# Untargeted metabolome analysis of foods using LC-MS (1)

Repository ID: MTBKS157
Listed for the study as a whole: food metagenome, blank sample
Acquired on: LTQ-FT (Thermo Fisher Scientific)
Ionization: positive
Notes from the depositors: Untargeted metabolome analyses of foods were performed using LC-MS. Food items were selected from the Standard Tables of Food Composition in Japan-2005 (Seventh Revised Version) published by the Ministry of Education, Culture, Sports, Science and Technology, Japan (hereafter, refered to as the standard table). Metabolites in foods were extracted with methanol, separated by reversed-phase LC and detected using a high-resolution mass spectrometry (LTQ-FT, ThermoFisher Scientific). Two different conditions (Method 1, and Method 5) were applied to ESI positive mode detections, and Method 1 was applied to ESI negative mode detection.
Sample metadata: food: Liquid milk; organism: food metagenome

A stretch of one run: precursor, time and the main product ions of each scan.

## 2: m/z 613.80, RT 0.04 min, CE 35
530.6402 [100]

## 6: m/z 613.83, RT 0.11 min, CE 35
175.7097 [100]

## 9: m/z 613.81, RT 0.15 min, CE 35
445.3970 [100]

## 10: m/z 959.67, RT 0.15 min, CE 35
834.5084 [100]

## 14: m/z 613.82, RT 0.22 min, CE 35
296.6870 [69]
528.1793 [100]

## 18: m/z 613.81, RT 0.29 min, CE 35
197.6163 [100]

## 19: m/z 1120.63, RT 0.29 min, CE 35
495.5090 [100]
1048.9198 [67]

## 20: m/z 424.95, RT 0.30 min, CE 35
223.9752 [100]

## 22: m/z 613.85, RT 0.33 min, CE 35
463.1976 [100]

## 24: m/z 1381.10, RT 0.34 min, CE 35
383.9965 [49]
496.2877 [58]
1201.4387 [100]

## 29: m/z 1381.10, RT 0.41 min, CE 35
966.7992 [100]

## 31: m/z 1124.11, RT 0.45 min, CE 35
515.1821 [26]
557.2471 [45]
587.2140 [100]
743.4798 [60]

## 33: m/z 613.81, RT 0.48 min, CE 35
566.8866 [100]

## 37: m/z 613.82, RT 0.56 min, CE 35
601.4598 [100]

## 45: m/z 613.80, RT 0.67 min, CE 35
199.7038 [18]
293.5831 [100]

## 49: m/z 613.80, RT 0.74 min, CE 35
212.6304 [100]

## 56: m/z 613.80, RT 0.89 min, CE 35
193.5193 [100]

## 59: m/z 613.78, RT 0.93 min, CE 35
335.4054 [100]

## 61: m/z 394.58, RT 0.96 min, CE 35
156.5307 [41]
348.8594 [100]

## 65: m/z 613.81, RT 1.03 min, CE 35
526.3826 [100]

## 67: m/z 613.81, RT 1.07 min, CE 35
322.8795 [100]

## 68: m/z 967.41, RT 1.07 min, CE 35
655.8767 [100]

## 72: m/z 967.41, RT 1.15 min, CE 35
593.4532 [39]
630.4174 [85]
794.0906 [100]

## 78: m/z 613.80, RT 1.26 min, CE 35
160.9266 [100]

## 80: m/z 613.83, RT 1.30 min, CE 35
317.4448 [100]

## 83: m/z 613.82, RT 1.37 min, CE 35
424.3386 [100]

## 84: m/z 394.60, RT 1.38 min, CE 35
335.1983 [100]

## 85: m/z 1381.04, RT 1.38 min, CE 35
464.5512 [100]
705.9597 [82]

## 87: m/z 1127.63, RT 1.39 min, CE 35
532.4158 [100]
1024.4142 [19]

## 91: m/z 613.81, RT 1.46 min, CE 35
275.9518 [50]
474.8195 [100]

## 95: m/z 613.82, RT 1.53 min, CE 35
449.5732 [100]

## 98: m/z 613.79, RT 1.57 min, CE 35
222.6049 [100]

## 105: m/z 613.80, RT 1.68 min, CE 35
583.5632 [100]

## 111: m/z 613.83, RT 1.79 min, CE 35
205.3437 [100]

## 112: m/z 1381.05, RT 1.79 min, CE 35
620.4507 [69]
975.1075 [41]
1015.3114 [100]

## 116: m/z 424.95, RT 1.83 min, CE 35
190.5005 [75]
308.2962 [100]
386.5616 [47]

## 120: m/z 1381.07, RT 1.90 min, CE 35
600.6158 [100]
1112.3018 [34]
1319.2986 [12]

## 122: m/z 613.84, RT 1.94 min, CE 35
452.9360 [100]

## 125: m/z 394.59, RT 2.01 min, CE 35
254.5706 [100]

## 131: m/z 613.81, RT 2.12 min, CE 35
591.1802 [100]

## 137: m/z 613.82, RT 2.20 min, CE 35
190.3308 [100]

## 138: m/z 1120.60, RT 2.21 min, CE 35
831.2302 [100]

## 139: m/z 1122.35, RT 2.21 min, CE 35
1013.4393 [100]

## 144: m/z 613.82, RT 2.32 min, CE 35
573.5778 [100]

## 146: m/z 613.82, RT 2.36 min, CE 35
488.7034 [100]

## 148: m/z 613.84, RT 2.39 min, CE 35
346.3171 [100]

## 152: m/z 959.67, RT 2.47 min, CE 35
852.6183 [100]
954.5989 [46]

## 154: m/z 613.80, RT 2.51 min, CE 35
588.7018 [100]

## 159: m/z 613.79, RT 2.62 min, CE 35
157.3053 [94]
214.9196 [100]

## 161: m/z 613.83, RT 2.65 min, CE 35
581.4310 [100]

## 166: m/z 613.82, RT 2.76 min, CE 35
301.8030 [100]

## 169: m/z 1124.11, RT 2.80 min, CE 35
315.8353 [97]
381.7040 [100]

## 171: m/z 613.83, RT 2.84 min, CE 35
600.4219 [100]

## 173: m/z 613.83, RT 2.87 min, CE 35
328.8577 [100]

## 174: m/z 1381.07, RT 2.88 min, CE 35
1055.3788 [100]

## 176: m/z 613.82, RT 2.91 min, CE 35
200.1420 [100]
284.2747 [74]

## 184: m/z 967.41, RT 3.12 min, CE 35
820.8940 [100]

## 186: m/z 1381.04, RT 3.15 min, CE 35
732.3199 [100]
1030.5096 [72]

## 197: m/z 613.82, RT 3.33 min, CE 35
405.5439 [25]
578.3691 [100]

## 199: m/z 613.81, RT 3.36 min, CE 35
483.5750 [100]

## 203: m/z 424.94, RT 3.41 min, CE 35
195.9118 [100]

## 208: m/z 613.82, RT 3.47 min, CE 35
599.7331 [100]

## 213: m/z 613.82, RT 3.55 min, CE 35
512.3339 [100]

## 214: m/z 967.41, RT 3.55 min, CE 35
755.1071 [100]

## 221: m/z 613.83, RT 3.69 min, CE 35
277.8242 [100]
362.9548 [30]

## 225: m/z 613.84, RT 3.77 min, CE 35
568.2646 [100]

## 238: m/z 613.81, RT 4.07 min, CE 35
199.9677 [100]
232.7603 [70]

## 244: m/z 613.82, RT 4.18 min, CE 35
345.7909 [100]

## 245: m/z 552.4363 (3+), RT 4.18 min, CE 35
267.7205 [88]
1649.3969 [100]

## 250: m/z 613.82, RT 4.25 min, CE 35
569.6373 [100]

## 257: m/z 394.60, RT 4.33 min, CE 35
198.8239 [86]
306.1475 [100]

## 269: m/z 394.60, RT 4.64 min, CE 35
375.9206 [100]

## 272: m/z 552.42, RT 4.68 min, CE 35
372.6378 [100]

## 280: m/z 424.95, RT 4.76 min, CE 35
136.8543 [79]
324.1994 [100]

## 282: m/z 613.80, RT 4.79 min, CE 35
367.2272 [100]

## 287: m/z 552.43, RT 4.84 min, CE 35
449.1750 [100]

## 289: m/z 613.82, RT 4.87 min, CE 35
395.5325 [100]

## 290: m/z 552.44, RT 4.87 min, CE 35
326.6857 [100]

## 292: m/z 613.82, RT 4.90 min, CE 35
541.6718 [100]

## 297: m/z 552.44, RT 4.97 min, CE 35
317.6761 [100]

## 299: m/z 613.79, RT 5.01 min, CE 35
177.3150 [100]

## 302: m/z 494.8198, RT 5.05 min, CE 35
453.8421 [100]
471.4849 [6]

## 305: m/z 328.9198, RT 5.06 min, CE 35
233.1137 [3]
251.2257 [6]
271.1469 [6]
287.8361 [100]
306.1362 [4]
308.1320 [8]
310.0246 [4]
311.0373 [10]
320.1876 [25]
321.6886 [4]

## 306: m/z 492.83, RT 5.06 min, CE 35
312.2481 [24]
419.9440 [26]
448.9871 [25]
451.7576 [100]
462.8106 [16]
468.5281 [23]
471.4422 [15]
473.3030 [49]
474.3926 [48]
475.0849 [24]

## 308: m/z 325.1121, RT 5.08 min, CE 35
126.9762 [3]
144.8545 [6]
253.0217 [9]
258.7914 [12]
268.1312 [100]
269.2608 [79]
270.8925 [15]
289.0365 [75]
307.0038 [11]

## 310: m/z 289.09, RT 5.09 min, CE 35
127.0278 [17]
171.1187 [10]
183.1705 [10]
188.9838 [9]
225.0074 [22]
243.1009 [6]
247.9315 [23]
252.8917 [8]
270.2150 [5]
271.1556 [100]

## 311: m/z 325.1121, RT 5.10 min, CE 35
215.1556 [31]
259.7265 [54]
268.3027 [24]
269.2708 [100]
270.3380 [54]
272.1708 [28]
284.9245 [26]
289.8688 [100]
308.1755 [35]
316.6751 [25]

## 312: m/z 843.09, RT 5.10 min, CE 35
796.7223 [100]

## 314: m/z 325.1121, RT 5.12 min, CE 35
127.0372 [3]
162.8745 [14]
246.9533 [5]
252.9673 [7]
268.1580 [64]
269.1668 [100]
271.0423 [13]
288.8046 [95]
307.1451 [18]

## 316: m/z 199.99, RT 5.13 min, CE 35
158.8996 [100]

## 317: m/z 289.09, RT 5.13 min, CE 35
99.1026 [11]
126.8848 [60]
144.9880 [15]
222.9478 [21]
235.1547 [14]
243.1266 [28]
248.0159 [53]
253.0500 [48]
268.2227 [21]
271.1094 [100]

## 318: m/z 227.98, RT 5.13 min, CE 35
186.9771 [100]
210.1071 [4]

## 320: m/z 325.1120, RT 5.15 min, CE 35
162.9069 [6]
212.1447 [3]
268.1265 [100]
269.1862 [73]
270.9704 [7]
289.0202 [43]
307.1423 [4]

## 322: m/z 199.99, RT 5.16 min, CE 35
158.9516 [100]

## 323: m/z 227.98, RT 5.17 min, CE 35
186.8933 [100]

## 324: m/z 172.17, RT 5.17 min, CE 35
130.8862 [100]
150.8793 [14]
154.0218 [6]
155.0163 [6]
162.8643 [5]

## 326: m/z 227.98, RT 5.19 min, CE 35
186.8832 [100]

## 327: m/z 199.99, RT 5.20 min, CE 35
158.9103 [100]

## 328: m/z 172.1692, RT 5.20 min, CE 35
112.0290 [12]
112.9891 [48]
125.9762 [31]
141.9262 [11]
148.8293 [36]
150.9736 [77]
153.9892 [100]
154.9991 [28]
158.0181 [8]

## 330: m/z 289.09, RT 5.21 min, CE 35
126.9657 [100]
145.0008 [11]
207.0292 [8]
215.0509 [7]
240.8196 [10]
242.9584 [22]
247.9679 [38]
253.1506 [20]
261.3101 [11]
271.0662 [93]
